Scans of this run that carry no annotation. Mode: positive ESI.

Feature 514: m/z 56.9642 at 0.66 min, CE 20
40.5880: 22%
46.7808: 8%
56.9645: 100%

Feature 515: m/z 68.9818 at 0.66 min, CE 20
55.9335: 100%

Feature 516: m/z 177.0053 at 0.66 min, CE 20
45.0326: 59%
56.9648: 100%
130.9994: 34%
158.9553: 41%

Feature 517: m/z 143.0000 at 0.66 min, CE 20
40.9704: 84%
55.9348: 53%
66.3175: 13%
84.9593: 100%

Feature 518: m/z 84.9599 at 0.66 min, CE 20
40.9699: 83%
40.9881: 32%
56.9643: 57%
71.9513: 100%

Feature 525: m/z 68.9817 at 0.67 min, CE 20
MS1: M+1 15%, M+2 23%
43.4268: 100%
63.1587: 100%

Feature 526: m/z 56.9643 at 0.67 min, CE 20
55.9328: 37%
56.9408: 34%
56.9650: 100%
56.9938: 68%
57.9354: 55%
149.7220: 9%
519.7277: 9%

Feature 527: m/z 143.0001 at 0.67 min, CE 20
40.9697: 100%
55.9339: 8%
56.9641: 18%
56.9868: 9%
71.9517: 27%
84.1792: 3%
84.9598: 46%

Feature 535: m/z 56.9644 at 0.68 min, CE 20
56.9647: 100%
56.9752: 14%

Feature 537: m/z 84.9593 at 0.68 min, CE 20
40.9697: 100%
41.9574: 1%
55.9570: 2%
56.9647: 24%
71.9515: 49%
84.9590: 7%

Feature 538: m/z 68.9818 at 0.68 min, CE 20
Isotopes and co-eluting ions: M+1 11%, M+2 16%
40.9869: 100%
56.5937: 15%
57.1152: 15%

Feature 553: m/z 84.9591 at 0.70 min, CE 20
40.9697: 100%
55.9563: 2%
56.9645: 21%
71.9516: 47%
84.9592: 4%

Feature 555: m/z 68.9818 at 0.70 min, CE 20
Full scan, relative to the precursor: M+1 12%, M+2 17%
40.9868: 100%
65.9979: 13%

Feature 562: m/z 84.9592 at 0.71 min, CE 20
40.9698: 100%
42.9845: 2%
55.9574: 3%
56.9649: 30%
59.0486: 1%
68.0477: 2%
71.9519: 36%
71.9983: 1%
73.9554: 2%
84.9587: 5%

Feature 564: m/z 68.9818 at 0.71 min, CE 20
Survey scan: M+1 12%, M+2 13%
40.9865: 100%

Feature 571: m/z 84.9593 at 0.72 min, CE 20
40.9698: 100%
41.9880: 1%
55.9564: 7%
56.9648: 28%
71.9514: 33%
84.9596: 2%

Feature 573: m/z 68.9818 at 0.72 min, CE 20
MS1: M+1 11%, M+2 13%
40.9881: 100%
44.8911: 11%

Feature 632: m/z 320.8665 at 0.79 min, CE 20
85.9626: 25%
109.0757: 23%
122.9237: 24%
199.9424: 51%
200.9370: 100%
202.9321: 31%
217.9508: 29%
218.9440: 31%
235.9600: 27%
281.0033: 25%

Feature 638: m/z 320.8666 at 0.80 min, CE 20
40.9692: 50%
84.9582: 31%
90.9748: 36%
122.9231: 55%
126.9363: 43%
198.9384: 100%
200.9376: 38%
218.9470: 34%
235.9602: 57%
236.9548: 34%

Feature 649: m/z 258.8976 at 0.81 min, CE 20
40.9697: 93%
56.9637: 39%
56.9703: 30%
84.9588: 100%
124.9398: 37%
198.9373: 71%
200.9351: 61%
216.9487: 71%
234.9586: 62%
235.9609: 34%

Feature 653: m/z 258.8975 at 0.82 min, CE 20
40.9700: 66%
56.9640: 18%
84.9594: 100%
122.9255: 28%
124.9388: 19%
126.9367: 25%
198.9388: 30%
216.9502: 75%
234.9606: 53%
235.9636: 28%

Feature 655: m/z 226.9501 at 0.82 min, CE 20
41.0379: 100%
42.3584: 14%
50.6570: 14%
154.6917: 14%

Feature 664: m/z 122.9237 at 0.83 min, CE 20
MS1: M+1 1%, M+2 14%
54.0318: 100%
61.0580: 20%

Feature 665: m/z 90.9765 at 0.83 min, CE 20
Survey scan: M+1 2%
53.7454: 100%
65.0488: 100%

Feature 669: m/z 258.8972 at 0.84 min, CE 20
40.9616: 34%
40.9693: 38%
84.9598: 100%
85.9633: 17%
122.9256: 32%
123.9504: 20%
154.9496: 18%
198.9384: 55%
206.9671: 26%
216.9502: 29%

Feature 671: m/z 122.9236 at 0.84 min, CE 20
44.7627: 100%

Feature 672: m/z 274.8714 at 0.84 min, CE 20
40.9615: 80%
40.9687: 63%
84.9592: 91%
90.9745: 100%
121.9894: 57%
170.9267: 88%
176.9361: 74%
194.9443: 57%
250.9348: 65%
257.2605: 60%

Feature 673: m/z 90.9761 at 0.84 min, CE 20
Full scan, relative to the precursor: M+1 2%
46.9855: 100%
55.9899: 20%
72.8072: 22%

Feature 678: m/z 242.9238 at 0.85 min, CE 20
40.9613: 48%
84.9571: 43%
146.6132: 9%
171.6799: 9%
182.9613: 100%
201.9701: 39%

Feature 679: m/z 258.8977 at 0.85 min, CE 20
40.9614: 84%
84.9592: 86%
120.0017: 68%
122.9237: 86%
124.9382: 93%
142.9517: 65%
160.0092: 84%
182.9614: 100%
199.9355: 77%
200.9348: 86%

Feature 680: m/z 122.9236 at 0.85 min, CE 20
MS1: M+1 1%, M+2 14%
56.1288: 100%
74.2100: 100%
87.5344: 100%

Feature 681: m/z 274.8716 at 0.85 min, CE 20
40.9705: 100%
90.9758: 73%
122.9303: 62%
140.9167: 68%
170.9288: 63%
176.9382: 62%
181.0977: 59%
186.9242: 65%
250.9403: 66%
257.1478: 51%

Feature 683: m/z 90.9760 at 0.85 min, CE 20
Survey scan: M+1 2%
42.0516: 100%
73.4752: 69%

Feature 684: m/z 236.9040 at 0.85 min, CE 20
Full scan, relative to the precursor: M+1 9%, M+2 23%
40.9605: 77%
155.1299: 23%
193.0285: 100%

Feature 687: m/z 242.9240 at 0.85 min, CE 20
40.9612: 100%
43.0535: 44%
43.4055: 18%
50.2983: 22%
81.0783: 12%
105.6105: 9%
145.0351: 17%
185.0619: 39%
196.8784: 44%
218.9814: 22%

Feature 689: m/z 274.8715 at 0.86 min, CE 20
40.9602: 55%
40.9758: 66%
90.9760: 87%
96.9252: 79%
122.9235: 61%
140.9146: 40%
154.9654: 73%
176.9384: 63%
216.9188: 55%
232.9274: 100%

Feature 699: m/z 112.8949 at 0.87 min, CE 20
41.4690: 11%
42.0336: 100%
48.1124: 11%
83.7097: 11%
88.9339: 11%

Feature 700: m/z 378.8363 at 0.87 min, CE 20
40.9615: 57%
174.9336: 33%
176.9673: 31%
182.9147: 27%
196.8677: 90%
310.8503: 100%
332.8401: 33%
344.8097: 32%
344.9267: 30%
354.0143: 26%

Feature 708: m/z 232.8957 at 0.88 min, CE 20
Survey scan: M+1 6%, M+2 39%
70.0634: 60%
82.1183: 9%
84.0814: 40%
98.9172: 22%
143.1549: 9%
164.9224: 100%
176.1820: 9%
185.0701: 9%

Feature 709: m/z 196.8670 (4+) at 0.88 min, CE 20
51.5311: 17%
51.9992: 17%
54.6596: 17%
56.9643: 100%
79.1573: 17%
96.3265: 17%
185.9092: 17%
193.4243: 17%
231.8954: 17%
237.1884: 17%

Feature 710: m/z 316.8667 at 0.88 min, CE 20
40.9617: 18%
112.8960: 23%
124.9429: 9%
180.8938: 100%
182.8912: 10%
196.8721: 9%
198.9394: 15%
199.9365: 13%
235.9599: 8%
248.8754: 18%

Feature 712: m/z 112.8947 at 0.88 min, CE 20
42.0337: 73%
45.0332: 51%
53.0383: 62%
56.0497: 100%
85.0902: 90%

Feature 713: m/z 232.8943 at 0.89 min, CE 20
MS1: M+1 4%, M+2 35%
41.0393: 100%
56.0490: 100%
103.6507: 26%
128.2139: 26%
155.7216: 26%
179.7148: 26%
231.0393: 26%

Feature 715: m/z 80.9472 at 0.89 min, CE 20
76.3674: 100%

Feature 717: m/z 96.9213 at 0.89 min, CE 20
42.0336: 100%
57.0107: 18%
63.6393: 18%
92.8475: 18%

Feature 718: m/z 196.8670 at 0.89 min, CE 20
56.9643: 100%
62.4537: 13%
120.0408: 13%
152.2423: 13%
173.0045: 69%
186.3059: 13%

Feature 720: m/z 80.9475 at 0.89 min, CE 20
54.0329: 100%

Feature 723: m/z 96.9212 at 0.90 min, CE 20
40.0203: 92%
42.0329: 100%
42.2326: 15%
58.5783: 15%
65.0488: 15%

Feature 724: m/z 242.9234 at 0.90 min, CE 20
40.9624: 100%
78.9621: 60%
92.5948: 16%
114.8903: 73%
118.9193: 80%
122.0065: 58%
230.2468: 16%

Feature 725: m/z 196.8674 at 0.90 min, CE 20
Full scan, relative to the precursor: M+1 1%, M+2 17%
46.9153: 12%
56.9653: 100%
108.4790: 12%
168.1071: 12%

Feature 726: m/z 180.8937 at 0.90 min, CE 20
82.0271: 21%
89.0703: 21%
90.6316: 21%
138.5976: 21%
174.9844: 100%

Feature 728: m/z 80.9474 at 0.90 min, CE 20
51.3394: 10%
54.0329: 100%
62.9514: 27%
71.6717: 9%

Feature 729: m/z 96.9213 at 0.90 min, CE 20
62.8668: 100%
85.7496: 100%

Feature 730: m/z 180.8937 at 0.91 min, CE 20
58.1077: 100%
71.7183: 100%
119.4835: 100%
152.7392: 100%
163.3000: 100%

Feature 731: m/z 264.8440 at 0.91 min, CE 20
104.1064: 24%
160.9065: 100%
191.0754: 57%
240.7454: 13%

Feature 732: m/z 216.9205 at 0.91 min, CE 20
41.0398: 92%
73.8408: 17%
80.9487: 63%
204.8949: 100%

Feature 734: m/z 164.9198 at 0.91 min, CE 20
40.9585: 20%
62.9811: 100%
135.8891: 59%

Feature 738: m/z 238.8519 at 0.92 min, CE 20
40.9603: 67%
41.0379: 58%
60.9501: 49%
76.9648: 46%
102.9432: 43%
103.9438: 75%
112.8938: 43%
176.9731: 72%
180.9034: 100%
182.8895: 82%

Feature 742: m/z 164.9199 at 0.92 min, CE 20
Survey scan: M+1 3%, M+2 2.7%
62.9818: 100%

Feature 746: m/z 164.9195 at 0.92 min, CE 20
62.9827: 100%
129.9173: 26%
148.8329: 26%

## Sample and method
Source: Homo sapiens
Instrument: Bruker TIMS tof MS
Sample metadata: material: urine; extract: FASP residue (concentrate); chromatography: Reversed phase; Bruker Intensity Solo 1.8 C18-2 (2.1 × 100 mm 1.8 μm 90 Å)
Project: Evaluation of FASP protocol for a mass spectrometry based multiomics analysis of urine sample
